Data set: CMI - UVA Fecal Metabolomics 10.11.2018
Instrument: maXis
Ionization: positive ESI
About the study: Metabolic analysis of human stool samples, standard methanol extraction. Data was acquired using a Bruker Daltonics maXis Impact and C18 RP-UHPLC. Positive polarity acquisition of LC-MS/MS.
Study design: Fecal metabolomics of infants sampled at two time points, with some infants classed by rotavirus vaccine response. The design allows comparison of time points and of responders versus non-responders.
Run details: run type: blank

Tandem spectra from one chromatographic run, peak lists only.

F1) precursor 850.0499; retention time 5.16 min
[105.0333,14]
[185.9507,28]
[212.9152,21]
[240.0028,12]
[247.9306,20]
[257.9532,12]
[267.1349,14]
[289.9153,14]
[296.8878,12]
[299.1747,15]
[319.9281,16]
[341.1668,13]
[355.0055,13]
[359.9411,12]
[382.9298,13]
[411.8538,12]
[423.8168,16]
[592.8326,13]
[675.9708,21]
[676.9957,14]
[711.1185,15]
[717.1478,17]
[788.0808,13]
[808.0013,100]
[808.9479,15]
[808.9932,19]
[846.0737,15]
[850.0397,26]

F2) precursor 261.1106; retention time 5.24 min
[84.9565,5]
[87.0806,7]
[105.0721,6]
[129.1040,5]
[133.0119,4]
[135.0010,11]
[135.1000,8]
[139.0070,6]
[150.9445,6]
[155.0725,7]
[168.9836,8]
[169.0081,4]
[177.9896,14]
[184.9684,8]
[185.0177,9]
[196.0667,9]
[197.1200,6]
[199.1375,10]
[202.0530,14]
[209.0216,7]
[217.0171,6]
[221.0342,8]
[227.0340,5]
[243.8133,6]
[261.1124,100]

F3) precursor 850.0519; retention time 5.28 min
[115.0354,10]
[228.9186,8]
[245.9305,8]
[248.9099,9]
[255.9615,9]
[256.9713,13]
[258.9622,8]
[273.8488,9]
[299.9282,11]
[309.1667,11]
[327.1080,10]
[412.9495,9]
[413.0006,16]
[420.7121,9]
[421.0683,11]
[455.0321,9]
[537.2245,10]
[583.7861,9]
[583.9873,14]
[586.0743,9]
[647.9904,13]
[667.8221,13]
[693.9860,9]
[806.9471,9]
[807.9907,100]
[808.1921,9]
[809.0001,17]
[841.0350,12]

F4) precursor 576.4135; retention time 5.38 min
[87.0479,24]
[121.0127,22]
[121.0642,33]
[122.0648,19]
[133.0870,96]
[157.0158,20]
[177.1120,53]
[193.1221,21]
[212.9421,26]
[221.1402,43]
[233.1919,40]
[235.1328,50]
[243.1206,28]
[261.1102,36]
[277.2163,100]
[283.1797,29]
[337.1063,56]
[379.8488,20]
[398.8882,19]
[406.8894,24]
[447.2636,49]
[447.4468,21]
[448.2675,22]
[495.1384,20]
[508.1467,26]
[559.3780,99]
[560.3929,31]
[576.4069,100]

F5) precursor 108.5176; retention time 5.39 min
[78.0061,8]
[79.0001,12]
[87.0040,100]
[87.0262,10]
[96.0100,73]
[97.0117,23]
[105.0161,36]
[106.0307,3]

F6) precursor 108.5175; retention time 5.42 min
[87.0037,100]
[88.0057,14]
[88.0233,9]
[96.0097,34]
[98.0122,6]
[104.0206,6]
[106.0128,8]

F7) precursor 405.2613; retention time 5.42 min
[95.0490,6]
[101.0030,8]
[107.0400,9]
[137.0604,7]
[149.0598,5]
[157.0143,4]
[163.0769,11]
[167.0191,6]
[178.9999,5]
[192.9821,9]
[197.0230,5]
[205.1222,5]
[212.9848,6]
[230.9939,6]
[233.0771,8]
[242.9895,9]
[255.0584,7]
[271.9899,8]
[283.1935,6]
[284.9759,5]
[297.0385,7]
[307.0046,4]
[310.3431,6]
[366.8302,5]
[368.9553,5]
[388.8506,8]
[389.8704,10]
[405.2641,100]

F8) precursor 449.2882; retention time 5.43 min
[123.0818,4]
[177.0913,5]
[197.0105,4]
[197.9830,5]
[229.1492,4]
[243.1202,8]
[271.0093,5]
[283.9322,5]
[291.1957,4]
[300.8597,4]
[306.0329,4]
[320.2166,4]
[331.0077,4]
[337.0119,5]
[342.9348,4]
[368.0267,5]
[371.0770,5]
[377.1965,5]
[383.1577,4]
[383.9797,4]
[386.0352,5]
[398.1852,4]
[400.8503,4]
[403.0575,6]
[407.0544,8]
[413.0188,6]
[423.1266,4]
[449.2864,100]

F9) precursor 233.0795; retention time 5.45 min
[84.9603,13]
[86.9752,14]
[99.9848,19]
[103.9799,14]
[105.0457,4]
[118.9449,11]
[118.9643,13]
[130.9990,12]
[159.9949,17]
[160.9974,15]
[167.0231,15]
[184.0168,20]
[187.0292,10]
[197.0484,12]
[212.0236,15]
[217.1581,6]
[233.0815,100]

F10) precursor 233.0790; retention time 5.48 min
[83.0877,10]
[84.9582,7]
[98.9863,9]
[99.9929,9]
[105.0395,8]
[124.9680,7]
[125.0312,4]
[131.0028,7]
[132.9662,9]
[146.9556,6]
[161.0139,3]
[164.9865,8]
[168.9931,9]
[174.0648,5]
[182.0203,10]
[188.0921,7]
[188.9620,7]
[189.0112,6]
[204.0197,10]
[211.0273,4]
[212.9782,6]
[214.0188,4]
[233.0815,100]

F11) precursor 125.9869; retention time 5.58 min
[84.0433,5]
[84.9610,100]
[85.0636,16]
[97.0642,15]
[97.9905,13]
[98.0632,12]
[105.0372,17]
[110.9754,10]
[115.0244,8]
[117.9611,12]
[124.0367,36]

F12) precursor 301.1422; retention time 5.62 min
[81.0700,72]
[93.0350,62]
[98.9557,72]
[99.0797,58]
[113.1006,80]
[116.9857,98]
[117.0434,78]
[118.9641,74]
[131.9961,60]
[146.0719,84]
[149.9827,76]
[155.9689,62]
[181.9028,82]
[184.8704,78]
[200.0623,56]
[211.1418,76]
[215.0661,82]
[225.1143,68]
[228.9637,100]
[247.9689,82]
[249.9892,70]
[251.0248,74]
[252.1176,68]
[265.2452,70]
[282.8097,58]
[283.0340,70]
[285.0663,78]
[288.1518,86]

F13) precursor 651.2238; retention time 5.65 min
[133.0885,7]
[148.8978,8]
[173.0261,6]
[233.0877,9]
[248.9755,7]
[255.1136,7]
[261.0460,5]
[276.9213,6]
[304.9883,10]
[315.9547,9]
[320.2052,7]
[326.9834,7]
[337.1072,100]
[337.2318,7]
[338.1016,18]
[353.8256,6]
[365.1367,6]
[367.0342,6]
[370.9357,10]
[391.0669,6]
[409.1674,8]
[425.4920,8]
[481.6983,6]
[514.9656,6]
[516.9904,5]
[523.8907,7]
[531.1671,6]
[560.8735,6]

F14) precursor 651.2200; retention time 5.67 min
[80.9487,7]
[105.0349,8]
[134.0336,5]
[143.0552,7]
[161.9953,6]
[226.8189,9]
[238.8988,6]
[255.9809,9]
[278.1841,5]
[290.1220,5]
[337.1036,100]
[338.1161,9]
[339.1102,12]
[368.3881,6]
[371.1553,5]
[409.9601,6]
[452.0107,6]
[466.8905,6]
[492.8054,8]
[515.8840,5]
[516.9857,5]
[518.9837,6]
[579.0686,5]
[581.2949,6]
[621.0341,8]
[630.8964,5]
[649.3077,12]
[649.4351,5]

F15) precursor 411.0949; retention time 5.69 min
[83.0867,10]
[92.8704,12]
[95.0480,8]
[135.0065,9]
[150.8398,12]
[155.9735,9]
[160.9951,9]
[179.0352,8]
[191.9803,7]
[193.0320,11]
[196.8384,7]
[199.9738,8]
[207.0349,8]
[208.8876,8]
[228.0887,9]
[233.0732,9]
[255.1229,12]
[258.9558,10]
[262.9752,7]
[283.1099,7]
[284.9461,9]
[292.7972,7]
[336.8640,7]
[344.9509,11]
[363.2425,7]
[371.0279,6]
[409.2393,9]
[411.0974,100]

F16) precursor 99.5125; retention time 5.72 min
[77.9948,18]
[87.0042,49]
[88.0054,76]
[88.0252,29]
[88.0635,10]
[88.1079,14]
[94.0281,19]
[96.0076,25]
[97.0102,100]
[97.0327,17]
[98.0082,49]

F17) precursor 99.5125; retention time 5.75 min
[79.0184,21]
[79.9949,26]
[85.0219,18]
[87.0039,46]
[87.0586,6]
[88.0043,72]
[88.0251,34]
[89.0018,15]
[94.0279,19]
[96.0067,64]
[97.0095,100]
[97.9530,11]
[98.0093,18]

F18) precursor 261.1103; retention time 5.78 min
[84.9633,14]
[99.9599,8]
[105.0368,9]
[135.0000,15]
[141.9581,12]
[154.0578,19]
[155.9997,16]
[157.0067,11]
[164.9445,16]
[171.0502,11]
[189.0056,10]
[204.0561,15]
[214.9938,12]
[217.9806,9]
[231.0095,16]
[239.0420,8]
[255.0084,10]
[257.0735,9]
[259.1705,12]
[261.1131,100]

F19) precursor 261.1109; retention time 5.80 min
[86.0972,11]
[123.0793,13]
[143.9967,12]
[154.0283,12]
[158.9742,10]
[165.1267,14]
[171.1015,15]
[181.0411,15]
[181.9751,18]
[183.0216,9]
[191.1785,12]
[204.9903,13]
[218.0748,17]
[221.0339,9]
[223.0559,7]
[225.1492,9]
[237.0263,19]
[237.9465,9]
[241.0628,17]
[257.9789,15]
[261.1092,100]

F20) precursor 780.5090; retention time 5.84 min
[119.0696,11]
[122.0673,10]
[133.0852,12]
[149.0947,21]
[173.1225,12]
[178.1138,10]
[194.1325,14]
[233.9837,12]
[237.9550,14]
[261.9098,10]
[277.2148,11]
[283.1721,11]
[286.9927,14]
[311.1559,17]
[329.8876,12]
[337.1144,13]
[338.1148,15]
[395.8984,10]
[414.7403,11]
[591.7029,10]
[593.0389,11]
[597.2197,10]
[688.0099,10]
[693.9954,17]
[696.1422,11]
[735.4877,11]
[778.0736,10]
[780.5154,100]

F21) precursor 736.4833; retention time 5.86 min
[87.0416,8]
[89.0575,23]
[121.0534,8]
[133.0865,8]
[155.0287,11]
[233.2001,16]
[234.9621,8]
[249.1338,9]
[255.1576,9]
[277.2207,20]
[310.9604,9]
[327.2069,10]
[339.1058,9]
[345.1572,9]
[377.9448,8]
[378.0992,12]
[423.1045,10]
[429.2413,12]
[504.6815,13]
[532.0105,9]
[546.8348,9]
[576.3585,8]
[628.6547,9]
[641.2614,9]
[693.4496,8]
[720.4496,13]
[732.5711,9]
[736.4882,100]

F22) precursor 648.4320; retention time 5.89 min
[81.0692,6]
[82.0162,5]
[113.0616,4]
[159.1152,4]
[161.0759,5]
[186.1272,4]
[191.1060,5]
[205.1124,13]
[209.1218,6]
[254.9295,6]
[255.9565,5]
[265.1687,5]
[277.2172,12]
[278.2086,7]
[309.7133,6]
[321.2340,5]
[337.0502,7]
[337.1055,100]
[338.1179,5]
[388.2239,6]
[460.2797,5]
[491.2889,6]
[515.1480,5]
[519.2788,8]
[553.0294,5]
[603.4374,9]
[630.2905,6]
[648.4329,97]

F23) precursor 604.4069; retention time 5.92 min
[89.0619,11]
[111.0471,9]
[133.0869,29]
[149.0918,10]
[161.0820,11]
[194.0576,14]
[205.1114,18]
[215.0174,9]
[227.0725,10]
[233.1868,10]
[234.1913,10]
[253.1476,11]
[258.9124,10]
[277.2236,18]
[283.1687,12]
[295.8566,10]
[303.2487,10]
[321.2471,16]
[354.9494,13]
[356.8608,11]
[418.0150,10]
[447.2630,18]
[547.0905,11]
[550.6109,10]
[559.3611,12]
[559.3829,14]
[601.4751,14]
[604.4067,100]

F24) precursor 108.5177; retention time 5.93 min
[77.9309,36]
[78.0009,28]
[86.0069,21]
[87.0048,81]
[87.9999,23]
[89.0084,29]
[95.0084,49]
[96.0094,100]
[97.0077,26]
[97.0283,26]
[98.0138,29]
[98.9399,32]
[99.0360,68]
[101.0104,25]
[105.0136,28]
[105.0384,26]
[106.0159,51]

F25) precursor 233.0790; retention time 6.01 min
[84.9597,9]
[85.0006,6]
[115.9619,10]
[123.1128,13]
[133.0637,11]
[137.0582,9]
[137.9919,6]
[148.9748,8]
[185.0039,7]
[188.1484,8]
[188.9768,5]
[189.0138,13]
[204.9158,12]
[206.0360,16]
[208.9892,14]
[211.9563,10]
[215.9398,10]
[233.0765,100]

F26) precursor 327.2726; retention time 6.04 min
[77.0056,74]
[95.0171,100]
[98.9833,9]
[105.0354,14]
[113.0677,11]
[121.1035,13]
[126.1000,8]
[129.0702,16]
[135.0210,11]
[135.1188,14]
[147.0138,12]
[147.0924,10]
[152.9802,15]
[181.0869,20]
[194.9375,13]
[195.0193,13]
[198.9510,16]
[215.0253,15]
[229.9528,12]
[263.1116,10]
[266.8939,13]
[272.0686,15]
[289.0301,13]
[299.0732,13]
[309.0141,10]
[310.8660,13]
[325.2037,16]
[327.2699,76]

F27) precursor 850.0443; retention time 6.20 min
[135.0049,9]
[167.9773,9]
[185.0188,11]
[212.9074,12]
[212.9237,13]
[219.0250,14]
[225.9263,19]
[227.9277,10]
[229.9267,23]
[236.9784,9]
[248.9164,20]
[291.8461,14]
[341.1049,14]
[348.9623,9]
[356.0378,9]
[389.9013,10]
[428.7694,9]
[431.9464,11]
[449.3134,11]
[494.8671,9]
[549.9859,10]
[589.1815,10]
[676.9813,9]
[695.9828,15]
[774.0158,11]
[808.0056,100]
[808.1679,11]
[809.0042,17]

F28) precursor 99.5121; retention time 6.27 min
[87.0039,11]
[87.9801,7]
[88.0042,44]
[89.0003,12]
[93.0038,11]
[96.0097,48]
[96.1030,10]
[97.0085,100]
[97.0293,11]
[98.0075,26]

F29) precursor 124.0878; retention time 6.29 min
[79.0513,6]
[80.0589,15]
[84.0527,12]
[84.9615,24]
[96.0892,4]
[124.0862,100]

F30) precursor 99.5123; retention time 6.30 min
[79.0009,19]
[79.9973,14]
[83.9958,7]
[87.0023,17]
[88.0043,70]
[89.0107,17]
[92.9449,19]
[94.0268,17]
[96.0093,42]
[97.0098,100]
[98.0075,64]

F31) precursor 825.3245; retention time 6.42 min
[105.0710,4]
[112.1143,3]
[158.9487,4]
[160.9961,3]
[241.9457,4]
[251.0881,3]
[279.8490,3]
[300.9525,3]
[302.7850,2]
[303.1861,2]
[311.1179,3]
[317.7964,2]
[337.1062,13]
[338.1187,5]
[339.1107,2]
[340.4019,3]
[353.9641,2]
[384.8932,3]
[391.1551,3]
[392.1542,4]
[511.2105,100]
[512.1399,3]
[512.2161,29]
[513.2164,6]
[652.7095,3]
[688.8596,3]
[723.7316,4]
[747.8145,2]

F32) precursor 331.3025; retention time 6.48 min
[98.9869,11]
[105.0324,19]
[107.0508,11]
[117.0715,8]
[120.0605,16]
[121.0664,5]
[129.9670,13]
[132.9970,9]
[134.9988,13]
[136.8662,6]
[138.9684,8]
[145.0940,8]
[149.0592,100]
[153.9752,7]
[163.1156,15]
[171.0038,9]
[187.0750,8]
[194.9226,4]
[211.8641,7]
[222.9497,9]
[255.1236,6]
[275.1365,9]
[275.1987,9]
[285.9479,11]
[308.8942,9]
[311.8803,7]
[323.7050,14]
[331.3026,25]

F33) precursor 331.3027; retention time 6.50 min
[75.0251,14]
[95.0815,11]
[111.1130,8]
[117.0573,8]
[117.9927,9]
[137.9698,10]
[147.0789,8]
[149.0611,100]
[149.9435,10]
[150.0659,25]
[160.9895,10]
[162.9064,6]
[180.9329,8]
[181.1919,10]
[185.1514,8]
[194.9744,8]
[198.9914,10]
[221.0434,7]
[229.0778,8]
[236.8781,19]
[240.2820,16]
[245.0124,10]
[269.9163,9]
[277.9683,10]
[283.1340,9]
[286.9990,8]
[294.0393,6]
[313.1806,6]

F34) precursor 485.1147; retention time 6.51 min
[111.0839,51]
[144.0684,74]
[151.8490,56]
[178.0987,54]
[182.9463,48]
[191.0005,54]
[206.9926,69]
[225.0677,51]
[226.0510,39]
[231.0789,70]
[270.9897,41]
[273.0612,79]
[284.0558,43]
[298.0851,43]
[304.9649,54]
[314.9238,64]
[321.2059,51]
[331.7773,44]
[345.9203,64]
[355.8175,100]
[357.1826,66]
[367.2664,43]
[372.0070,56]
[389.0893,39]
[417.8958,49]
[429.1290,48]
[434.8450,61]
[482.5204,44]

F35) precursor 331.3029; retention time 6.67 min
[81.0699,15]
[85.1027,8]
[95.0848,16]
[105.0339,11]
[121.0655,16]
[149.0589,100]
[150.0742,10]
[157.0154,8]
[167.1486,8]
[207.0244,9]
[213.1159,10]
[229.1936,9]
[235.1426,9]
[236.8776,10]
[239.2443,9]
[242.1887,9]
[244.8668,11]
[245.2279,10]
[254.0329,9]
[258.8854,9]
[285.8535,11]
[285.8796,7]
[286.8918,7]
[295.2743,9]
[313.2953,11]
[313.3606,13]
[313.7820,10]
[317.1320,8]

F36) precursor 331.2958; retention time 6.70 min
[77.0036,12]
[79.0222,12]
[85.0999,9]
[93.0380,22]
[93.0715,20]
[95.0847,19]
[97.0989,15]
[99.0635,25]
[106.0384,10]
[109.0593,11]
[113.0778,13]
[117.0743,8]
[129.0726,10]
[131.0924,21]
[137.1065,16]
[149.0610,100]
[150.0619,16]
[155.1745,11]
[176.9212,11]
[193.8834,13]
[218.9590,7]
[218.9807,11]
[222.9419,8]
[239.2320,22]
[281.9120,13]
[307.2257,8]
[313.2761,18]
[329.2867,9]

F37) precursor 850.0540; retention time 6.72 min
[109.1016,11]
[154.9917,10]
[155.9834,11]
[165.0947,12]
[193.8514,10]
[228.9080,9]
[233.9805,9]
[266.9279,21]
[299.9399,12]
[353.1491,10]
[359.9407,15]
[389.9781,15]
[451.9472,9]
[453.9199,9]
[482.8125,11]
[490.7416,9]
[534.7012,9]
[608.8762,11]
[675.9405,10]
[675.9833,13]
[677.9668,11]
[732.6494,14]
[807.0698,10]
[807.9977,100]
[808.1293,9]
[808.9941,20]
[809.0359,13]
[850.0462,20]

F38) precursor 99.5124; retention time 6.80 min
[77.9957,5]
[78.9990,15]
[83.9951,6]
[88.0042,32]
[88.0233,12]
[88.9966,5]
[97.0094,100]
[97.9525,4]
[98.0062,37]

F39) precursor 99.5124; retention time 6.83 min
[76.9255,4]
[79.9967,5]
[88.0043,49]
[89.0000,5]
[93.0034,6]
[96.0110,3]
[97.0094,100]
[97.9720,2]
[98.0083,21]

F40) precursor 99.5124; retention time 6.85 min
[78.9986,3]
[79.9977,3]
[80.9250,3]
[80.9406,3]
[87.0023,4]
[88.0040,35]
[89.0011,16]
[97.0095,100]
[98.0067,7]

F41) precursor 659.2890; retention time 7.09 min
[80.9491,4]
[108.0868,5]
[115.0748,5]
[149.1205,5]
[157.0934,3]
[157.1086,4]
[184.9707,4]
[186.1259,6]
[204.0814,4]
[204.9809,4]
[215.0235,3]
[234.7911,3]
[251.9074,3]
[338.0143,4]
[369.2549,5]
[391.1683,4]
[393.0894,5]
[397.7271,3]
[448.7431,4]
[467.8011,3]
[477.7069,3]
[525.3403,4]
[618.5446,5]
[620.5961,3]
[630.0670,3]
[638.3253,3]
[639.3282,11]
[659.2901,100]

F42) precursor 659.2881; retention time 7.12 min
[117.0376,7]
[128.0315,6]
[133.0871,14]
[152.0994,6]
[181.0478,4]
[188.9854,6]
[262.9322,6]
[264.1784,7]
[271.9198,6]
[284.9484,4]
[304.7691,6]
[309.2078,5]
[337.1082,9]
[371.7463,8]
[385.1857,5]
[411.0603,7]
[448.7318,5]
[495.1895,10]
[496.3229,8]
[520.4658,6]
[588.9091,7]
[594.5748,7]
[632.2800,6]
[637.3163,5]
[637.6385,5]
[638.6071,9]
[656.6187,6]
[659.2825,100]

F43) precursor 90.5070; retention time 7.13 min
[88.0040,100]

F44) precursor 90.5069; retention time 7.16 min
[78.9985,6]
[79.0203,27]
[84.0019,13]
[88.0050,100]

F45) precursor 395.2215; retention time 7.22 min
[109.0640,30]
[115.9646,37]
[116.9866,17]
[118.9686,34]
[123.0411,17]
[139.0069,18]
[150.9667,22]
[155.0362,16]
[176.9862,21]
[185.0175,21]
[186.9827,23]
[189.0049,29]
[192.9973,22]
[199.0187,27]
[209.0832,18]
[211.0946,17]
[213.0847,16]
[219.0477,17]
[233.0715,16]
[233.8996,18]
[257.9156,17]
[310.8458,23]
[313.1750,20]
[331.1775,38]
[333.1696,29]
[349.1871,41]
[367.1996,100]
[369.2032,35]

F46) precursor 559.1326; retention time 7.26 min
[89.0590,4]
[117.9562,3]
[158.9917,3]
[160.9769,3]
[174.9099,4]
[192.0030,3]
[209.0106,5]
[223.0628,6]
[224.0488,5]
[225.0617,5]
[226.0446,5]
[227.0405,13]
[267.0151,4]
[286.0073,3]
[297.0756,5]
[317.0950,4]
[321.1852,3]
[337.1053,3]
[340.7272,4]
[347.9105,4]
[357.0611,6]
[373.1057,6]
[420.7528,3]
[423.2519,3]
[487.2082,4]
[520.6880,3]
[530.6848,4]
[559.1319,100]

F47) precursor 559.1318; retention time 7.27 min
[78.0471,4]
[105.0342,3]
[112.0124,3]
[151.0344,3]
[177.9790,3]
[184.8906,4]
[191.0038,5]
[194.9988,3]
[208.0335,4]
[209.0280,3]
[223.0661,12]
[225.0447,10]
[226.0392,5]
[228.0430,3]
[249.8986,4]
[287.0063,4]
[299.0644,3]
[300.0595,4]
[301.0610,11]
[355.0731,4]
[357.0635,4]
[371.0959,3]
[373.0951,8]
[438.7525,7]
[448.7057,4]
[517.8653,3]
[557.5204,3]
[559.1347,100]

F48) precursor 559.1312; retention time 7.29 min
[75.0459,4]
[153.9949,2]
[192.9810,3]
[208.0363,3]
[209.0801,2]
[210.0137,5]
[212.0130,4]
[223.0159,3]
[225.0445,8]
[227.0296,3]
[227.0450,3]
[240.9650,3]
[272.9699,2]
[285.0087,3]
[299.0576,2]
[299.0844,4]
[301.0509,6]
[303.0526,3]
[353.9002,3]
[355.0644,6]
[357.0737,13]
[358.0764,5]
[359.0785,5]
[373.1042,5]
[498.3689,3]
[536.6688,3]
[544.0547,3]
[559.1317,100]

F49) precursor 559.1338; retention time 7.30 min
[87.0547,5]
[95.0403,4]
[147.0637,3]
[183.1533,4]
[193.0008,4]
[208.9923,4]
[219.0584,3]
[223.0688,13]
[225.0499,7]
[225.0773,4]
[225.1623,3]
[226.0485,10]
[227.0411,8]
[267.0051,6]
[299.0641,8]
[299.0929,6]
[301.0504,5]
[356.0657,6]
[357.0732,5]
[358.0637,4]
[371.0981,3]
[371.7996,3]
[396.8023,5]
[437.8075,3]
[453.9743,4]
[493.4047,4]
[542.3079,5]
[559.1322,100]

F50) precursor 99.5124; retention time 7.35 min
[78.9977,7]
[79.0165,4]
[79.9975,5]
[82.9389,4]
[88.0045,45]
[88.1196,3]
[89.0023,6]
[91.0096,5]
[92.9994,4]
[97.0095,100]
[98.0073,18]

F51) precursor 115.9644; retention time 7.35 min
[76.9299,17]
[92.9471,46]
[97.0279,9]
[97.9546,4]
[102.9457,18]
[115.9648,100]
